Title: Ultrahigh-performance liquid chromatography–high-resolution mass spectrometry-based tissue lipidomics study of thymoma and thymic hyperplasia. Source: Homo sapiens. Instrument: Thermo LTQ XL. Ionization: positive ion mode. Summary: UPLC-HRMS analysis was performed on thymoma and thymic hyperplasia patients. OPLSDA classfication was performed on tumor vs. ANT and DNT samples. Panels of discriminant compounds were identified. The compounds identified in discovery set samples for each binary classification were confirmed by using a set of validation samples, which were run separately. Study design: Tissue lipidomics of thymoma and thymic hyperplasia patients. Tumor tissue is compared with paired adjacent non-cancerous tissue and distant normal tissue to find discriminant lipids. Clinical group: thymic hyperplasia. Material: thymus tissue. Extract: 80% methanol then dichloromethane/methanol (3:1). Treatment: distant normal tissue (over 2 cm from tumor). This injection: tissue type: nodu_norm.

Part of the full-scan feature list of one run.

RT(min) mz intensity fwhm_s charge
9.81 898.572 6.4e3 11 -
9.81 686.569 6.1e3 12 -
9.83 773.658 8.9e3 11 1
9.84 790.531 2.2e4 21 -
9.84 882.602 2.2e4 14 1
9.84 784.582 1.6e4 16 1
9.84 684.553 9.6e3 15 -
9.84 603.513 8.7e3 12 1
9.84 712.585 7.3e3 12 -
9.84 768.733 6.2e3 3 -
9.84 786.705 6.0e3 8 -
9.86 972.493 7.5e3 25 -
9.88 177.033 7.6e4 38 -
9.88 635.617 7.9e3 22 1
9.89 822.633 4.3e4 14 1
9.89 644.595 6.4e3 12 -
9.91 708.509 1.7e4 25 1
9.91 772.583 1.3e4 16 1
9.91 688.585 8.9e3 12 -
9.91 662.569 8.1e3 12 1
9.92 627.511 7.4e3 16 -
9.92 826.626 7.1e3 25 1
9.94 776.616 1.6e4 20 1
9.94 597.599 6.4e3 4 -
9.94 780.631 6.2e3 13 -
9.94 223.148 6.0e3 19 -
9.94 603.496 5.9e3 18 -
9.96 113.107 6.3e4 15 1
9.96 100.111 1.3e4 16 -
9.96 267.982 8.9e3 22 -
9.96 650.569 5.9e3 12 1
9.97 429.403 5.5e4 15 -
9.97 718.571 1.0e4 18 -
9.99 104.106 1.2e4 13 -
9.99 530.345 1.0e4 16 -
10.01 139.122 1.1e4 16 -
10.04 584.559 6.0e3 18 -
10.06 552.532 1.2e4 18 1
10.06 198.760 6.7e3 12 -
10.09 812.576 3.0e4 5 -
10.09 603.499 7.4e3 5 -
10.09 685.232 7.3e3 17 -
10.09 790.594 7.1e3 7 -
10.11 838.609 7.3e3 12 -
10.12 771.571 3.3e4 20 -
10.12 715.229 9.8e3 13 -
10.12 812.525 8.8e3 10 -
10.14 770.551 1.4e4 8 -
10.16 712.232 7.4e4 15 1
10.16 812.578 5.8e4 16 1
10.16 196.875 1.6e4 4 -
10.16 812.727 1.5e4 10 1
10.16 813.559 1.2e4 16 -
10.16 812.513 1.1e4 12 -
10.16 790.524 1.1e4 23 -
10.16 785.651 1.1e4 15 -
10.16 603.518 9.5e3 8 -
10.16 685.222 9.3e3 18 1
10.16 605.527 7.6e3 3 -
10.17 744.519 1.8e4 14 -
10.17 814.598 1.1e4 13 -
10.17 745.579 1.1e4 14 -
10.17 795.051 6.5e3 3 -
10.17 772.571 6.4e3 19 -
10.17 522.594 6.2e3 23 -
10.17 813.721 6.1e3 7 -
10.19 203.156 1.4e4 17 2
10.19 766.533 1.3e4 17 -
10.19 198.762 9.5e3 24 -
10.19 604.512 8.4e3 17 -
10.19 1004.720 7.6e3 11 1
10.20 603.495 1.2e4 13 -
10.20 813.548 1.2e4 14 -
10.20 860.518 1.0e4 16 1
10.20 605.501 1.0e4 11 1
10.20 747.624 9.6e3 7 -
10.20 203.407 7.5e3 16 -
10.20 795.590 7.0e3 16 -
10.20 749.605 6.7e3 12 -
10.20 429.197 6.6e3 12 -
10.22 813.570 1.7e4 18 -
10.22 812.709 1.4e4 9 -
10.22 928.581 8.6e3 21 -
10.22 812.446 7.7e3 14 3
10.24 812.556 2.5e4 18 -
10.24 198.760 1.0e4 13 -
10.24 744.500 7.6e3 17 1
10.24 791.587 6.7e3 18 -
10.25 812.543 2.5e4 9 -
10.25 834.594 2.0e4 15 -
10.25 816.623 1.9e4 16 -
10.25 877.545 1.4e4 32 1
10.25 818.576 6.4e3 33 -
10.25 786.651 6.3e3 10 -
10.25 813.520 6.3e3 12 -
10.25 205.085 6.3e3 14 -
10.25 948.492 6.3e3 18 1
10.25 813.745 6.1e3 11 -
10.27 812.664 3.3e4 8 1
10.27 744.597 1.3e4 9 -
10.27 777.607 1.1e4 17 -
10.27 744.490 7.7e3 14 -
10.27 767.537 7.7e3 17 -
10.27 812.411 7.0e3 7 3
10.27 812.832 6.8e3 11 -
10.27 429.199 6.7e3 6 -
10.28 744.576 2.3e4 14 -
10.28 603.512 1.2e4 10 1
10.30 812.585 5.3e4 12 1
10.30 816.571 4.9e4 54 1
10.30 835.612 1.9e4 36 -
10.30 782.567 1.2e4 21 -
10.30 604.500 7.8e3 17 -
10.30 777.646 7.4e3 18 1
10.31 744.526 1.9e4 11 -
10.31 790.597 1.7e4 13 1
10.31 684.181 9.0e3 9 -
10.31 385.349 7.1e3 12 -
10.31 606.523 6.0e3 17 -
10.33 793.566 2.3e4 25 -
10.35 196.879 1.2e4 18 -
10.35 605.510 7.2e3 11 1
10.35 783.571 7.2e3 16 -
10.36 797.649 2.4e4 19 1
10.38 824.612 4.7e4 16 1
10.38 763.601 1.4e4 22 -
10.41 720.552 7.8e3 9 1
10.41 605.499 6.6e3 12 -
10.43 762.598 3.1e4 17 -
10.43 747.572 1.1e4 21 -
10.43 750.614 6.6e3 19 -
10.45 768.584 1.2e4 18 -
10.45 802.630 8.4e3 20 1
10.45 198.765 6.5e3 8 -
10.46 771.634 1.5e4 14 -
10.46 721.575 7.5e3 10 -
10.48 720.612 1.6e4 15 -
10.48 747.647 9.1e3 8 -
10.48 746.682 7.7e3 8 1
10.48 804.572 5.9e3 24 -
10.49 864.643 1.4e4 21 1
10.49 746.539 1.2e4 14 1
10.49 746.666 1.1e4 20 1
10.49 812.574 8.1e3 9 -
10.49 746.703 7.1e3 17 -
10.51 720.561 9.7e3 12 -
10.53 829.676 4.5e4 16 1
10.53 778.572 3.3e4 14 1
10.53 186.653 6.6e3 21 -
10.54 113.107 6.1e4 50 -
10.54 747.579 1.3e4 19 -
10.56 746.637 2.8e4 22 1
10.56 746.653 1.3e4 19 -
10.56 746.684 7.0e3 13 -
10.58 746.527 7.0e3 12 -
10.58 842.587 7.0e3 9 -
10.58 746.512 6.8e3 18 -
10.58 746.709 6.0e3 12 1
10.59 662.570 7.4e4 13 1
10.59 273.493 6.5e3 9 -
10.61 862.570 6.8e3 21 -
10.63 822.634 5.7e4 18 1
10.63 634.538 4.8e4 14 1
10.63 746.643 1.8e4 9 -
10.63 720.625 6.0e3 7 -
10.66 780.588 1.1e4 16 1
10.68 785.586 2.9e4 15 1
10.71 688.586 6.8e4 16 1
10.71 502.290 8.5e3 17 -
10.73 784.583 6.7e4 16 -
10.73 584.522 1.8e4 19 1
10.75 660.554 5.2e4 15 1
10.75 198.763 6.0e3 9 -
10.77 612.554 4.6e4 15 1
10.77 796.571 1.3e4 14 1
10.77 752.556 6.5e3 26 1
10.78 714.601 1.2e4 21 -
10.78 686.569 1.1e4 19 1
10.78 524.538 8.9e3 16 1
10.83 746.575 7.5e3 10 -
10.83 715.604 6.8e3 16 -
10.87 848.649 2.6e4 14 1
10.87 771.598 6.7e3 14 -
10.89 796.585 1.4e4 24 -
10.89 826.628 6.3e3 21 1
10.90 815.623 1.2e4 17 1
10.90 827.659 8.1e3 17 -
10.92 886.535 7.3e3 17 -
10.94 842.668 3.9e4 14 1
10.94 221.059 7.5e3 69 -
10.94 797.587 6.3e3 21 -
10.96 629.531 9.0e3 9 -
10.97 730.595 9.5e3 15 -
10.99 865.647 8.1e3 14 1
11.01 429.404 7.6e4 71 1
11.01 132.101 7.5e4 126 -
11.01 770.542 8.0e3 11 -
11.03 118.086 8.1e4 14 -
11.03 144.101 9.1e3 9 -
11.03 990.792 7.6e3 34 -
11.04 595.611 3.4e4 13 1
11.06 622.610 7.6e3 17 -
11.08 798.634 2.1e4 23 1
11.10 732.551 3.0e4 18 1
11.10 758.566 9.6e3 42 -
11.10 544.454 7.0e3 67 -
11.11 118.086 7.8e4 5 -
11.11 174.160 7.1e4 50 -
11.11 964.777 1.5e4 19 1
11.11 437.343 1.2e4 62 -
11.11 782.565 1.1e4 16 1
11.11 196.876 7.2e3 5 -
11.15 324.216 1.6e4 62 1
11.15 141.138 7.4e3 17 -
11.18 358.367 2.3e4 66 -
11.18 104.106 2.2e4 40 -
11.18 184.180 9.5e3 33 -
11.18 103.122 8.5e3 35 -
11.20 117.138 2.1e4 62 -
11.22 250.955 3.5e4 64 -
11.24 113.107 7.0e4 26 -
11.24 330.336 2.4e4 73 -
11.26 615.493 1.5e4 16 1
11.26 631.467 6.8e3 16 1
11.27 143.154 8.1e3 39 -
11.27 775.644 6.4e3 15 -
11.29 113.107 7.1e4 12 -
11.29 125.107 1.9e4 48 -
11.29 724.605 6.0e3 17 1
11.31 115.122 4.9e4 55 -
11.31 116.106 1.2e4 64 -
11.33 436.341 5.6e4 63 -
11.33 144.101 1.1e4 25 -
11.33 760.618 6.8e3 29 -
11.35 145.169 6.4e4 75 -
11.35 111.091 4.6e4 72 1
11.35 274.274 3.2e4 63 -
11.35 530.345 1.6e4 46 1
11.35 734.603 1.4e4 28 1
11.35 302.304 1.1e4 77 -
11.35 516.423 8.9e3 59 -
11.35 460.267 7.9e3 38 -
11.36 139.122 1.8e4 59 -
11.36 705.559 1.6e4 16 -
11.36 636.579 5.9e3 15 -
11.38 100.111 1.8e4 36 -
11.42 641.508 1.2e4 16 1
11.42 660.637 7.3e3 25 -
11.44 704.556 3.5e4 20 -
11.44 657.482 6.7e3 18 1
11.47 196.870 7.0e3 12 -
11.49 826.672 2.2e4 15 1
11.49 688.605 9.0e3 18 -
11.51 754.574 6.7e4 14 1
11.51 113.107 6.1e4 35 -
11.51 824.648 1.1e4 16 -
11.51 504.511 7.3e3 18 -
11.54 780.588 3.6e4 16 1
11.58 730.572 8.4e3 24 -
11.61 762.671 1.0e4 14 1
11.61 762.526 8.2e3 9 -
11.63 788.660 2.1e4 9 -
11.63 826.627 8.6e3 22 -
11.64 878.565 7.6e3 15 1
11.66 788.580 3.3e4 8 -
11.68 611.606 2.9e4 13 1
11.68 198.759 7.9e3 18 -
11.68 190.652 6.8e3 20 -
11.69 784.581 1.2e4 18 1
11.69 760.593 6.1e3 9 -
11.71 864.644 4.5e4 20 -
11.71 762.658 1.2e4 12 1
11.71 760.666 6.2e3 6 -
11.73 789.582 3.2e4 17 1
11.73 762.571 3.1e4 8 1
11.73 763.628 1.7e4 19 -
11.73 762.555 9.8e3 11 1
11.73 829.595 6.9e3 17 1
11.76 762.634 3.4e4 11 1
11.76 865.646 2.6e4 17 -
11.77 788.652 7.0e4 22 1
11.77 759.615 1.1e4 15 -
11.77 789.537 6.9e3 14 -
11.79 788.641 7.6e4 23 1
11.79 788.587 6.8e4 18 1
11.79 788.706 1.4e4 22 1
11.79 789.570 9.3e3 11 -
11.79 812.644 7.9e3 18 -
11.81 762.643 1.2e4 14 -
11.81 788.773 9.7e3 20 1
11.81 866.649 6.6e3 14 -
11.81 918.682 6.1e3 13 -
11.81 788.355 5.9e3 16 2
11.82 810.594 3.0e4 26 1
11.82 811.704 1.6e4 21 -
11.82 197.156 1.5e4 25 2
11.82 196.871 1.3e4 14 -
11.82 273.493 9.6e3 30 -
11.82 799.589 7.5e3 20 -
11.82 197.407 7.3e3 26 -
11.84 904.581 1.8e4 23 -
11.84 811.595 1.4e4 23 1
11.84 788.395 8.5e3 13 3
11.84 788.831 7.7e3 18 -
11.85 822.633 8.4e3 12 -
11.85 840.633 7.8e3 13 1
11.85 788.364 6.1e3 18 2
11.87 788.569 3.5e4 19 1
11.87 788.692 2.6e4 9 -
11.87 788.551 2.4e4 18 1
11.87 788.536 2.3e4 11 1
11.87 788.673 2.1e4 22 1
11.87 788.723 1.4e4 15 1
11.87 788.739 9.8e3 18 -
11.87 788.478 9.3e3 17 3
11.87 198.764 8.0e3 10 -
11.87 788.460 7.5e3 23 3
11.87 789.717 6.9e3 22 -
11.89 788.559 2.5e4 19 1
11.89 788.500 1.4e4 20 1
11.89 788.485 8.8e3 24 1
11.89 789.503 7.3e3 23 -
11.89 833.646 7.1e3 20 1
11.90 788.663 3.6e4 18 1
11.90 839.631 3.6e4 17 -
11.90 788.523 1.4e4 13 -
11.90 196.873 1.4e4 8 -
11.90 905.584 8.0e3 25 -
11.90 788.806 7.6e3 17 -
11.90 788.888 6.1e3 14 -
11.92 788.581 6.4e4 16 1
11.92 811.616 9.6e3 19 1
11.92 198.760 8.1e3 26 -
11.92 789.708 6.3e3 13 -
11.94 811.633 1.6e4 10 -
11.94 972.568 5.9e3 20 -
11.95 838.628 6.6e4 19 -
11.95 788.685 3.1e4 20 1
11.95 788.545 2.7e4 18 1
11.95 811.693 2.0e4 11 1
11.95 734.603 1.8e4 18 -
11.95 788.695 1.4e4 10 -
11.95 637.621 1.0e4 15 -
11.95 811.736 7.5e3 11 1
11.97 592.564 2.8e4 15 -
11.98 771.572 1.0e4 20 -
11.98 772.631 6.4e3 12 1
12.00 799.636 1.3e4 20 1
12.00 196.869 1.1e4 8 -
12.02 881.628 1.2e4 21 1
12.02 593.567 9.9e3 16 -
12.02 735.607 8.0e3 19 -
12.02 654.564 6.0e3 29 1
12.03 760.619 6.2e3 15 -
12.03 855.612 6.1e3 18 -
12.05 789.594 2.6e4 7 -
12.05 664.585 2.3e4 17 1
12.05 785.678 1.1e4 15 -
12.05 785.628 7.6e3 9 1
12.05 786.605 6.4e3 19 -
12.05 814.604 6.3e3 23 1
12.07 798.633 3.0e4 19 -
12.07 970.714 1.8e4 16 1
12.07 618.579 8.7e3 15 1
12.08 788.510 6.1e3 6 -
12.12 104.070 1.7e4 143 -
12.12 824.657 1.3e4 20 -
12.15 644.595 1.5e4 15 1
12.15 690.600 1.0e4 20 1
12.15 730.572 9.8e3 21 -
12.15 578.584 7.6e3 11 -
12.15 196.876 7.6e3 13 -
12.17 118.085 7.9e4 11 -
12.17 689.653 1.0e4 15 1
12.17 662.569 8.7e3 18 1
12.17 825.661 6.2e3 20 -
12.30 840.645 4.7e4 25 1
12.35 139.122 2.2e4 125 -
12.39 113.107 7.3e4 22 -
12.41 104.106 2.4e4 127 -
12.41 646.610 1.9e4 20 1
12.41 240.180 5.9e3 34 -
12.43 132.101 7.1e4 29 -
12.43 150.112 7.4e3 71 -
12.44 157.133 8.4e3 93 -
12.46 265.007 7.2e3 122 -
12.48 130.086 1.4e4 139 -
12.48 720.551 6.5e3 20 1
12.50 114.091 9.9e3 124 -
12.52 110.059 1.2e4 116 -
12.54 113.107 7.3e4 24 -
12.54 680.580 1.9e4 17 1
12.56 823.600 9.4e3 14 -
12.56 126.054 6.4e3 124 -
12.61 620.595 1.7e4 16 -
12.61 122.096 6.0e3 36 -
12.65 822.597 1.6e4 22 -
12.65 746.529 7.4e3 16 -
12.67 621.598 6.2e3 15 -
12.68 776.614 3.9e4 27 1
